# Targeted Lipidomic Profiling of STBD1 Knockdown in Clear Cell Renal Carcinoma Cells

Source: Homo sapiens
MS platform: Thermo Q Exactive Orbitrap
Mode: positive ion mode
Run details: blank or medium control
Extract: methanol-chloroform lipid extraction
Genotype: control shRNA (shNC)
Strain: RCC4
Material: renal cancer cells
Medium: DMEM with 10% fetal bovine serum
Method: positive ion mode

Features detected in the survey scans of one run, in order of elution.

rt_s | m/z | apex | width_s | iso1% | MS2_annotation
389 | 691.3970 | 7.8e5 | 8 | 39 |
391 | 670.4677 | 2.2e7 | 8 | 45 |
391 | 653.4412 | 1.2e7 | 8 | 42 |
391 | 740.5459 | 5.0e6 | 8 | 49 |
391 | 754.5616 | 4.5e6 | 8 | 51 |
391 | 726.5303 | 1.8e6 | 8 | 48 |
391 | 712.5184 | 1.6e6 | 8 | 48 |
391 | 711.4943 | 1.5e6 | 9 | - |
391 | 697.4786 | 1.5e6 | 8 | 15 |
391 | 698.5016 | 1.2e6 | 8 | 51 |
391 | 684.4831 | 8.5e5 | 8 | 55 |
392 | 556.5302 | 7.7e5 | 8 | 45 |
394 | 475.2974 | 1.2e6 | 8 | 32 |
394 | 632.4805 | 7.9e5 | 8 | 46 |
394 | 1356.8025 | 6.4e5 | 8 | 73 | C65H118N3O26+
410 | 675.5445 | 8.2e5 | 11 | 40 | SM 32:1;O2, C37H75N2O6P [M+H]+
413 | 541.5674 | 8.0e5 | 10 | 37 |
416 | 556.5306 | 3.1e6 | 6 | 38 |
416 | 578.5125 | 6.5e5 | 8 | 35 |
420 | 678.5073 | 1.9e6 | 11 | 36 | C36H72NO8P [M+H]+
420 | 445.1204 | 1.3e6 | 10 | 39 |
420 | 462.1469 | 1.1e6 | 10 | 39 |
423 | 701.5597 | 1.4e6 | 10 | 42 | C39H77N2O6P [M+H]+
423 | 504.4391 | 6.6e5 | 8 | 49 |
433 | 512.5040 | 4.1e7 | 8 | 35 |
433 | 704.5227 | 1.5e6 | 16 | 44 | C38H74NO8P [M+H]+
433 | 534.4859 | 1.4e6 | 8 | 34 |
433 | 625.5194 | 8.1e5 | 9 | 45 |
436 | 698.4994 | 8.8e5 | 6 | 47 |
440 | 858.4831 | 6.6e5 | 8 | 60 |
450 | 570.5480 | 9.5e5 | 8 | 43 |
458 | 780.5543 | 1.5e6 | 13 | 50 | PC 36:5, C44H78NO8P [M+H]+
463 | 698.4993 | 1.4e7 | 6 | 47 | C42H68NO7+
463 | 681.4727 | 7.3e6 | 6 | 47 |
463 | 768.5775 | 4.4e6 | 6 | 54 |
463 | 782.5934 | 3.6e6 | 6 | 54 |
463 | 754.5620 | 1.4e6 | 6 | - |
463 | 739.5259 | 1.4e6 | 8 | - |
463 | 755.5599 | 1.1e6 | 10 | - |
463 | 725.5100 | 1.1e6 | 6 | 19 |
463 | 740.5473 | 9.0e5 | 6 | 62 |
465 | 584.5616 | 6.6e5 | 8 | 39 |
466 | 339.2893 | 1.0e6 | 18 | 20 | C21H40O4 [M+H-H2O]+
470 | 1024.6784 | 6.4e5 | 8 | 60 |
471 | 715.5823 | 1.9e6 | 6 | 44 |
471 | 756.5547 | 1.3e6 | 18 | 44 | C42H78NO8P [M+H]+
471 | 1046.6601 | 1.1e6 | 8 | 60 |
471 | 718.5383 | 6.5e5 | 16 | 46 |
473 | 570.5475 | 1.2e7 | 8 | 38 |
473 | 764.5434 | 2.4e6 | 8 | 43 |
473 | 759.5879 | 2.2e6 | 8 | 43 |
473 | 742.5611 | 1.9e6 | 8 | 38 |
473 | 786.5255 | 9.5e5 | 10 | 47 |
473 | 708.5386 | 9.3e5 | 8 | 43 |
473 | 569.5414 | 7.6e5 | 8 | - |
484 | 828.5521 | 1.5e6 | 8 | 49 | C46H80NO8P [M+Na]+
484 | 764.5218 | 1.3e6 | 9 | 49 | C43H75NO8P+
484 | 793.5445 | 7.5e5 | 8 | 46 |
484 | 569.5984 | 6.2e5 | 8 | 29 |
486 | 703.5750 | 1.6e8 | 8 | 43 |
486 | 806.5695 | 1.5e7 | 9 | 50 | C46H81NO8P+
486 | 725.5566 | 1.5e7 | 8 | 46 |
486 | 862.6252 | 1.1e7 | 6 | 47 |
486 | 577.5193 | 7.1e6 | 6 | 40 | C37H69O4+
486 | 884.6074 | 3.5e6 | 6 | 51 |
486 | 844.6146 | 2.9e6 | 6 | 45 |
486 | 756.5540 | 2.4e6 | 9 | 40 | C42H78NO8P [M+H]+
486 | 520.5090 | 2.2e6 | 6 | 36 |
486 | 744.5535 | 1.6e6 | 9 | 56 | C41H78NO8P [M+H]+
486 | 854.5717 | 1.2e6 | 11 | 61 |
486 | 538.5198 | 8.7e5 | 6 | - | Cer 34:1;O2, C34H67NO3 [M+H]+
486 | 730.5387 | 8.2e5 | 9 | 47 | PC 32:2, C40H76NO8P [M+H]+
486 | 702.5737 | 7.0e5 | 6 | - |
486 | 741.5293 | 6.9e5 | 9 | 42 |
487 | 764.5585 | 1.7e6 | 9 | 52 | PC O-36:6, C44H78NO7P [M+H]+
487 | 379.3543 | 9.4e5 | 6 | - |
487 | 859.5304 | 7.1e5 | 9 | 59 |
489 | 832.5851 | 1.1e7 | 9 | 58 | C48H82NO8P [M+H]+
489 | 836.5437 | 3.8e6 | 8 | 70 | PS 40:6, C46H78NO10P [M+H]+
489 | 770.5691 | 1.4e6 | 11 | 48 | C43H80NO8P [M+H]+
489 | 338.3415 | 6.5e5 | 12 | 27 |
489 | 885.5466 | 6.3e5 | 6 | 76 |
490 | 783.5726 | 2.2e6 | 11 | 25 |
492 | 738.6469 | 1.2e8 | 8 | 45 |
492 | 706.5380 | 6.5e7 | 9 | 42 | C38H77NO8P+
492 | 603.5348 | 6.5e6 | 7 | 48 | C39H71O4+
492 | 737.6409 | 5.4e6 | 8 | - |
492 | 863.5650 | 1.5e6 | 7 | 63 |
492 | 909.5462 | 1.4e6 | 8 | 47 |
492 | 880.5913 | 1.3e6 | 11 | 57 |
493 | 627.5348 | 1.6e7 | 8 | 43 |
493 | 887.5644 | 5.6e6 | 8 | 49 |
493 | 904.5910 | 5.1e6 | 8 | 54 |
493 | 728.5201 | 4.9e6 | 9 | 44 |
493 | 369.3514 | 1.1e6 | 11 | 28 |
495 | 760.6286 | 1.6e7 | 8 | 48 |
495 | 653.5504 | 1.4e6 | 6 | 47 |
495 | 499.5214 | 8.7e5 | 6 | - |
495 | 759.6223 | 8.1e5 | 8 | - |
495 | 729.5906 | 7.5e5 | 8 | 59 | C41H82N2O6P+
495 | 776.6041 | 7.0e5 | 8 | 38 |
498 | 492.4775 | 8.0e5 | 8 | 27 | Cer 32:1;O2, C32H63NO3 [M+H-H2O]+
500 | 536.1657 | 1.7e7 | 6 | 50 |
500 | 584.5616 | 3.1e6 | 8 | 40 |
500 | 766.5741 | 2.0e6 | 13 | 48 | PC O-36:5, C44H80NO7P [M+H]+
500 | 822.5233 | 1.1e6 | 11 | 49 |
500 | 532.4704 | 1.1e6 | 8 | 28 |
501 | 732.5539 | 3.8e7 | 17 | 46 |
501 | 754.5357 | 9.3e6 | 16 | 46 |
501 | 770.5099 | 7.4e5 | 14 | 59 |
503 | 466.5347 | 8.6e5 | 8 | 35 |
503 | 762.5278 | 7.1e5 | 12 | 62 |
504 | 782.5692 | 7.3e6 | 11 | 51 |
504 | 804.5518 | 1.7e6 | 10 | 56 |
506 | 722.5125 | 4.8e6 | 8 | 48 |
506 | 586.4385 | 1.4e6 | 6 | 43 |
506 | 687.5589 | 1.3e6 | 6 | 42 |
506 | 577.5190 | 1.1e6 | 9 | 48 |
506 | 792.5896 | 8.6e5 | 11 | 43 | C46H83NO7P+
506 | 744.4939 | 7.4e5 | 6 | 50 | C41H72NNaO7P+
508 | 790.5381 | 1.5e6 | 9 | 47 |
508 | 788.5468 | 8.3e5 | 25 | 55 |
509 | 808.5851 | 9.1e6 | 9 | 52 |
509 | 830.5672 | 1.9e6 | 11 | 54 |
509 | 518.4935 | 1.2e6 | 6 | 44 |
509 | 558.4858 | 1.1e6 | 6 | 39 |
509 | 1454.1031 | 1.0e6 | 8 | 79 |
509 | 538.5198 | 9.3e5 | 8 | 44 | Cer 34:1;O2, C34H67NO3 [M+H]+
509 | 536.5040 | 6.9e5 | 6 | 36 |
509 | 761.5792 | 6.5e5 | 19 | 16 |
510 | 722.5540 | 1.8e7 | 8 | 44 |
510 | 700.5722 | 9.0e6 | 8 | 45 | HexCer 34:1;O2, C40H77NO8 [M+H]+
510 | 682.5616 | 5.3e6 | 8 | 50 |
510 | 520.5093 | 1.7e6 | 8 | 39 | Cer 34:1;O2, C34H67NO3 [M+H-H2O]+
510 | 1422.1205 | 1.5e6 | 6 | 92 |
510 | 748.5271 | 1.1e6 | 9 | 54 |
510 | 738.5278 | 9.5e5 | 8 | 45 |
510 | 1480.1182 | 8.7e5 | 9 | 86 |
510 | 864.6405 | 7.1e5 | 6 | 45 |
510 | 1427.1386 | 6.5e5 | 8 | 82 |
512 | 705.5906 | 1.5e7 | 9 | 44 | C39H82N2O6P+
512 | 834.6010 | 2.5e6 | 11 | 58 | PC 40:6, C48H84NO8P [M+H]+
514 | 727.5725 | 5.1e6 | 9 | 47 |
514 | 790.5750 | 8.5e5 | 10 | 50 | PC O-38:7, C46H80NO7P [M+H]+
515 | 758.5695 | 2.6e7 | 20 | 48 | C42H81NO8P+
515 | 780.5515 | 6.8e6 | 19 | 45 | C42H80NO8P [M+Na]+
515 | 848.5394 | 8.4e5 | 13 | 55 |
517 | 690.5072 | 7.2e5 | 9 | 44 |
518 | 540.5353 | 3.6e7 | 10 | 38 |
518 | 724.5271 | 6.4e5 | 8 | 33 |
520 | 629.5507 | 1.5e6 | 8 | 52 |
520 | 740.5229 | 8.8e5 | 8 | 41 |
522 | 806.5673 | 4.3e6 | 11 | 45 |
522 | 786.5914 | 1.9e6 | 22 | - |
523 | 605.3160 | 1.7e6 | 6 | 37 |
523 | 716.5228 | 1.6e6 | 14 | - | C39H75NO8P+
526 | 766.5384 | 2.5e6 | 10 | 45 | C43H77NO8P+
526 | 690.5440 | 1.4e6 | 14 | 43 | PC O-30:1, C38H76NO7P [M+H]+
526 | 814.5705 | 9.4e5 | 8 | 46 |
528 | 792.5915 | 3.0e6 | 14 | 52 | PC O-38:6, C46H82NO7P [M+H]+
528 | 720.5541 | 2.2e6 | 11 | 47 | C39H79NO8P+
528 | 843.5832 | 1.7e6 | 22 | - |
530 | 776.0981 | 9.4e5 | 15 | 18 |
531 | 1506.2200 | 1.0e7 | 8 | 92 |
531 | 1528.2031 | 2.9e6 | 8 | 87 |
531 | 774.5894 | 2.1e6 | 17 | - |
531 | 791.5698 | 1.5e6 | 25 | - |
531 | 1151.8986 | 1.3e6 | 9 | 130 |
531 | 818.6038 | 1.2e6 | 9 | 62 | PC O-40:7, C48H84NO7P [M+H]+
531 | 1537.1912 | 8.9e5 | 8 | 90 |
531 | 1528.7035 | 6.6e5 | 6 | - |
533 | 753.6134 | 4.5e8 | 9 | 45 |
533 | 513.5371 | 9.4e7 | 6 | 37 |
533 | 531.5477 | 5.1e7 | 7 | 36 |
533 | 775.5949 | 3.4e7 | 12 | 45 |
533 | 752.6074 | 2.8e7 | 9 | - |
533 | 784.5850 | 1.4e7 | 20 | 47 |
533 | 748.5280 | 1.1e7 | 6 | 50 |
533 | 1194.8183 | 9.8e6 | 6 | 91 |
533 | 512.5310 | 5.9e6 | 7 | - |
533 | 271.3118 | 2.2e6 | 6 | 15 |
533 | 495.5265 | 1.6e6 | 7 | - |
533 | 766.5743 | 1.6e6 | 9 | 58 | C44H81NO7P+
533 | 1505.2147 | 1.3e6 | 8 | - |
533 | 1199.7740 | 1.2e6 | 6 | 96 |
533 | 716.5587 | 1.2e6 | 13 | 41 | C40H78NO7P [M+H]+
533 | 751.6007 | 1.2e6 | 8 | - |
533 | 1501.1287 | 9.7e5 | 6 | 131 |
533 | 717.5264 | 7.2e5 | 16 | - |
533 | 618.6522 | 6.3e5 | 7 | 57 |
534 | 553.5296 | 2.0e7 | 7 | 35 |
534 | 746.5696 | 1.5e7 | 9 | 46 | C41H80NO8P [M+H]+
534 | 1084.0700 | 7.5e6 | 6 | 65 |
534 | 530.5416 | 3.1e6 | 7 | - |
534 | 1306.1377 | 2.4e6 | 7 | 68 |
534 | 552.5228 | 1.6e6 | 6 | - |
534 | 632.6695 | 8.7e5 | 6 | - |
534 | 569.5042 | 7.5e5 | 7 | - |
534 | 1499.1772 | 7.3e5 | 7 | 75 |
536 | 692.5589 | 7.1e6 | 10 | 45 | C38H79NO7P+
536 | 702.5879 | 3.9e6 | 6 | 41 |
536 | 768.5506 | 1.6e6 | 14 | 69 |
536 | 540.5353 | 1.5e6 | 6 | 44 |
537 | 810.6004 | 4.4e6 | 14 | 52 | C46H84NO8P [M+H]+
537 | 724.5697 | 3.1e6 | 7 | 45 |
537 | 742.5381 | 1.7e6 | 11 | 43 | C41H77NO8P+
537 | 774.5436 | 1.7e6 | 9 | 31 | C45H77NO7P+
537 | 1477.1781 | 7.7e5 | 6 | 99 |
538 | 832.5835 | 8.4e5 | 14 | 46 |
538 | 714.5418 | 8.0e5 | 15 | - |
538 | 844.5869 | 7.0e5 | 22 | - |
540 | 629.5502 | 6.6e5 | 11 | 64 |
542 | 772.5851 | 6.4e6 | 12 | 44 | C43H82NO8P [M+H]+
542 | 794.5675 | 1.3e6 | 16 | 56 |
543 | 766.5387 | 2.4e6 | 8 | 45 | C43H77NO8P+
546 | 736.5701 | 6.9e5 | 6 | 40 |
548 | 768.5901 | 3.8e6 | 13 | 52 | PC O-36:4, C44H82NO7P [M+H]+
548 | 711.5668 | 3.5e6 | 8 | 44 |
548 | 790.5724 | 1.2e6 | 13 | - |
551 | 718.5748 | 5.4e6 | 19 | 45 | C40H80NO7P [M+H]+
551 | 605.5507 | 4.1e6 | 10 | 43 | C39H73O4+
551 | 794.6055 | 3.5e6 | 11 | 48 | C46H84NO7P [M+H]+
551 | 740.5568 | 1.3e6 | 18 | 44 |
551 | 865.5806 | 9.3e5 | 10 | 50 |
551 | 816.5882 | 9.1e5 | 11 | 55 |
551 | 887.5624 | 8.8e5 | 10 | 46 |
551 | 882.6067 | 7.7e5 | 10 | 44 | C45H89NO13P+
553 | 724.5278 | 8.9e6 | 8 | 47 |
553 | 746.5104 | 1.5e6 | 8 | 45 | C41H74NNaO7P+
553 | 798.6002 | 7.3e5 | 25 | 56 | C45H84NO8P [M+H]+
553 | 674.5123 | 6.2e5 | 10 | 43 |
554 | 834.6010 | 3.4e6 | 10 | 53 | C48H84NO8P [M+H]+
554 | 856.5832 | 9.6e5 | 10 | 54 |
554 | 459.3024 | 6.6e5 | 6 | 36 |
556 | 750.5435 | 4.8e6 | 10 | 48 |
556 | 772.5265 | 9.1e5 | 14 | 44 |
559 | 731.6065 | 1.6e6 | 11 | 43 | C41H84N2O6P+
561 | 766.5723 | 1.1e6 | 11 | 43 |
561 | 858.5985 | 7.7e5 | 8 | 52 |
562 | 756.5516 | 6.4e6 | 8 | 44 |
562 | 744.5902 | 3.7e6 | 16 | 44 |
562 | 824.5390 | 8.5e5 | 8 | 45 |
564 | 734.5695 | 3.1e7 | 9 | 45 |
566 | 862.6322 | 3.0e6 | 9 | 60 | C50H88NO8P [M+H]+
566 | 726.5428 | 1.3e6 | 11 | 46 |
566 | 850.5550 | 1.2e6 | 24 | 51 |
566 | 798.5406 | 9.1e5 | 22 | - |
566 | 783.0698 | 7.0e5 | 11 | - |
567 | 610.1842 | 1.0e7 | 8 | 55 |
567 | 752.5584 | 1.8e6 | 9 | 50 | C43H79NO7P+
567 | 1494.1481 | 1.4e6 | 6 | 80 |
567 | 700.5282 | 1.2e6 | 11 | 40 |
567 | 1162.3567 | 8.4e5 | 8 | 141 |
569 | 760.5854 | 3.3e8 | 9 | 47 | C42H82NO8P [M+H]+
569 | 1520.1640 | 1.1e7 | 6 | 93 |
569 | 790.5590 | 6.6e6 | 9 | 50 |
569 | 1542.1459 | 2.5e6 | 9 | 99 |
569 | 761.6604 | 9.2e5 | 9 | - |
570 | 782.5670 | 1.6e7 | 16 | 45 |
570 | 1546.1795 | 4.3e6 | 9 | 91 |
570 | 605.5500 | 2.1e6 | 9 | 34 | C39H73O4+
570 | 760.6786 | 6.5e5 | 11 | - |
572 | 520.5091 | 1.3e7 | 8 | 38 | Cer 34:1;O2, C34H67NO3 [M+H-H2O]+
572 | 538.5197 | 8.3e6 | 8 | 35 | Cer 34:1;O2, C34H67NO3 [M+H]+
572 | 810.6000 | 7.6e6 | 9 | 51 | C46H84NO8P [M+H]+
572 | 494.5660 | 1.6e6 | 8 | 32 |
572 | 1568.1627 | 1.2e6 | 11 | 123 |
572 | 706.5738 | 8.0e5 | 14 | 49 |
572 | 1320.0821 | 7.7e5 | 6 | 64 |
573 | 786.6009 | 1.3e8 | 11 | 49 | C44H85NO8P+
573 | 560.5015 | 2.9e6 | 6 | 31 |
573 | 538.5924 | 1.8e6 | 6 | 33 |
575 | 808.5829 | 1.2e7 | 19 | 49 |
575 | 836.6166 | 4.0e6 | 9 | 53 |
575 | 794.6313 | 2.0e6 | 8 | 53 |
575 | 1572.1985 | 1.2e6 | 9 | 102 |
575 | 824.5578 | 7.2e5 | 19 | - | C44H84KNO8P+
575 | 1188.8757 | 6.2e5 | 8 | 76 |
576 | 750.5426 | 3.5e6 | 8 | 58 |
576 | 770.6061 | 2.2e6 | 13 | 45 |
580 | 612.5929 | 1.4e6 | 6 | 42 |
580 | 732.5902 | 1.2e6 | 16 | 47 | C41H82NO7P [M+H]+
580 | 876.5711 | 1.1e6 | 14 | 51 |
581 | 728.6041 | 7.0e5 | 8 | 54 | HexCer 36:1;O2, C42H81NO8 [M+H]+
583 | 750.5867 | 2.0e6 | 8 | 48 |
583 | 726.5431 | 1.0e6 | 12 | 50 |
586 | 740.5206 | 1.1e6 | 9 | 44 | C39H76NO8P [M+Na]+
586 | 748.5860 | 1.0e6 | 27 | 49 | PC 33:0, C41H82NO8P [M+H]+
588 | 718.5386 | 8.2e6 | 8 | 42 |
588 | 812.6167 | 4.4e6 | 14 | 49 | PC 38:3, C46H86NO8P [M+H]+
588 | 733.6226 | 9.7e5 | 11 | 46 | SM 36:0;O2, C41H85N2O6P [M+H]+
588 | 1466.9104 | 9.2e5 | 6 | 84 |
588 | 1488.8926 | 8.2e5 | 6 | 82 |
589 | 663.4541 | 9.9e7 | 8 | 46 |
589 | 764.5744 | 7.4e7 | 8 | 52 |
589 | 750.5588 | 3.6e7 | 8 | 52 |
589 | 768.5540 | 8.8e6 | 8 | 47 |
589 | 707.4915 | 8.6e6 | 8 | 20 |
589 | 722.5286 | 7.5e6 | 8 | 51 |
589 | 736.5431 | 6.2e6 | 8 | 49 |
589 | 694.4961 | 4.8e6 | 8 | 48 |
589 | 708.5119 | 4.5e6 | 8 | 57 |
589 | 1347.8841 | 2.4e6 | 6 | 104 |
589 | 721.5074 | 2.4e6 | 8 | - |
589 | 701.4099 | 1.6e6 | 8 | 47 |
589 | 706.4959 | 9.4e5 | 8 | - |
589 | 790.5310 | 8.4e5 | 8 | 44 |
590 | 744.5542 | 2.2e7 | 7 | 44 |
590 | 680.4805 | 1.2e7 | 8 | 44 |
590 | 685.4357 | 1.1e7 | 8 | 45 |
590 | 1342.9289 | 4.5e6 | 8 | 91 |
590 | 794.5700 | 2.3e6 | 7 | 45 | C45H81NO8P+
590 | 607.3914 | 1.2e6 | 8 | 42 |
590 | 1325.9027 | 1.2e6 | 6 | 96 |
590 | 603.5340 | 1.2e6 | 9 | 44 | C39H71O4+
590 | 778.5915 | 6.5e5 | 6 | 54 |
590 | 663.5126 | 6.2e5 | 6 | - |
592 | 766.5366 | 2.3e6 | 9 | 50 |
593 | 788.5181 | 6.8e5 | 12 | 48 |
597 | 820.6217 | 1.2e6 | 14 | 52 | PC O-40:6, C48H86NO7P [M+H]+
598 | 540.5356 | 5.1e6 | 6 | 39 |
598 | 562.5177 | 5.0e6 | 6 | 34 |
598 | 785.7724 | 6.8e5 | 8 | 59 |
600 | 718.5749 | 2.5e6 | 16 | 45 | C40H80NO7P [M+H]+
600 | 740.5571 | 8.3e5 | 13 | 45 |
601 | 568.5670 | 1.9e7 | 8 | 40 |
601 | 798.5415 | 9.8e5 | 8 | 54 |
603 | 776.5594 | 4.7e6 | 8 | 47 | C45H79NO7P+
603 | 744.5904 | 4.4e6 | 13 | 49 |
603 | 732.7459 | 4.2e6 | 9 | 48 |
603 | 834.5989 | 1.0e6 | 28 | 55 |
603 | 767.5765 | 6.5e5 | 13 | - |
604 | 774.6013 | 6.2e6 | 13 | 49 |
604 | 796.5834 | 1.7e6 | 14 | 49 |
606 | 822.5986 | 8.3e5 | 14 | 50 | C45H86NNaO8P+
608 | 800.6169 | 3.0e6 | 13 | 53 | C45H86NO8P [M+H]+
608 | 752.6019 | 1.0e6 | 8 | - |
611 | 720.5907 | 1.1e7 | 14 | 44 | C40H83NO7P+
611 | 742.5728 | 2.7e6 | 16 | 47 |
612 | 594.5826 | 2.7e6 | 6 | 40 |
616 | 746.6063 | 2.1e7 | 17 | 48 |
616 | 768.5881 | 5.6e6 | 17 | 46 |
619 | 770.5691 | 9.1e5 | 8 | 54 |
620 | 796.6212 | 1.7e6 | 12 | 51 |
620 | 794.6037 | 1.2e6 | 22 | 59 | C44H86NNaO7P+
622 | 702.5435 | 8.5e6 | 9 | 43 |
622 | 772.6217 | 4.3e6 | 25 | 50 | C44H87NO7P+
622 | 562.4551 | 1.7e6 | 8 | 76 |
622 | 724.5254 | 1.5e6 | 9 | 45 | C39H76NNaO7P+
622 | 822.6376 | 9.7e5 | 14 | 48 | C48H88NO7P [M+H]+
622 | 732.5546 | 9.4e5 | 9 | 47 |
623 | 752.5590 | 6.1e6 | 8 | 46 |
623 | 774.5421 | 1.1e6 | 9 | 51 | C43H78NNaO7P+
625 | 778.5748 | 2.5e6 | 8 | 51 |
625 | 728.5592 | 2.0e6 | 9 | 46 |
625 | 550.6290 | 1.1e6 | 6 | 44 |
626 | 684.2035 | 5.6e6 | 8 | 66 |
629 | 717.7349 | 4.1e6 | 9 | 50 |
631 | 864.6483 | 8.9e5 | 16 | 58 | PC 42:5, C50H90NO8P [M+H]+
633 | 784.5838 | 3.2e6 | 9 | 43 |
633 | 704.5592 | 1.8e6 | 11 | 42 | C39H79NO7P+
634 | 762.6011 | 1.2e7 | 11 | 47 | C42H85NO8P+
636 | 754.5748 | 1.7e6 | 9 | 48 |
637 | 780.5903 | 9.5e5 | 9 | 50 |
639 | 788.6170 | 8.3e7 | 11 | 49 | C44H86NO8P [M+H]+
639 | 810.5986 | 1.7e7 | 11 | 47 | C44H86NNaO8P+
639 | 814.6323 | 1.3e7 | 11 | 53 | C46H88NO8P [M+H]+
639 | 878.5864 | 2.1e6 | 12 | 55 |
639 | 826.5726 | 1.1e6 | 12 | 49 | C44H86KNO8P+
639 | 811.6683 | 8.3e5 | 11 | 55 |
639 | 811.1005 | 7.6e5 | 9 | 18 |
639 | 1598.2097 | 7.2e5 | 8 | 103 |
639 | 868.5576 | 6.4e5 | 12 | 41 |
640 | 836.6145 | 2.4e6 | 14 | 53 | C46H88NNaO8P+
642 | 522.5976 | 8.2e7 | 8 | 40 |
642 | 1310.2082 | 7.0e5 | 8 | 99 |
645 | 588.5333 | 2.3e6 | 8 | 41 |
645 | 548.5407 | 1.2e6 | 6 | 43 | Cer 36:1;O2, C36H71NO3 [M+H-H2O]+
645 | 566.5513 | 8.7e5 | 6 | 41 | Cer 36:1;O2, C36H71NO3 [M+H]+
652 | 1468.9273 | 8.8e5 | 8 | 83 |
652 | 804.6329 | 6.7e5 | 6 | 55 |
653 | 778.6174 | 1.9e6 | 6 | 45 |
653 | 760.6224 | 8.4e5 | 13 | 46 | C43H87NO7P+
653 | 754.5751 | 8.1e5 | 10 | 48 |
653 | 1490.9096 | 8.0e5 | 6 | 94 |
653 | 798.6373 | 6.6e5 | 16 | 48 | PC O-38:3, C46H88NO7P [M+H]+
655 | 746.5708 | 1.8e7 | 10 | 46 |
655 | 768.5526 | 2.9e6 | 10 | 46 |
655 | 772.5860 | 1.4e6 | 8 | 46 | C43H83NO8P+
655 | 605.5504 | 1.0e6 | 10 | 41 | C39H73O4+
655 | 790.5334 | 9.0e5 | 11 | 46 |
658 | 830.6493 | 1.5e6 | 8 | 53 |
658 | 1265.8486 | 6.2e5 | 7 | 66 |
660 | 640.6249 | 1.1e6 | 7 | 45 |
664 | 610.5409 | 8.0e6 | 8 | 40 |
664 | 626.5148 | 6.6e5 | 8 | 40 |
669 | 590.5494 | 7.6e5 | 8 | 39 |
673 | 1156.7715 | 6.5e5 | 6 | 61 |
674 | 607.6510 | 1.1e7 | 7 | 46 |
676 | 772.6222 | 9.8e5 | 18 | 46 | PC O-36:2, C44H86NO7P [M+H]+
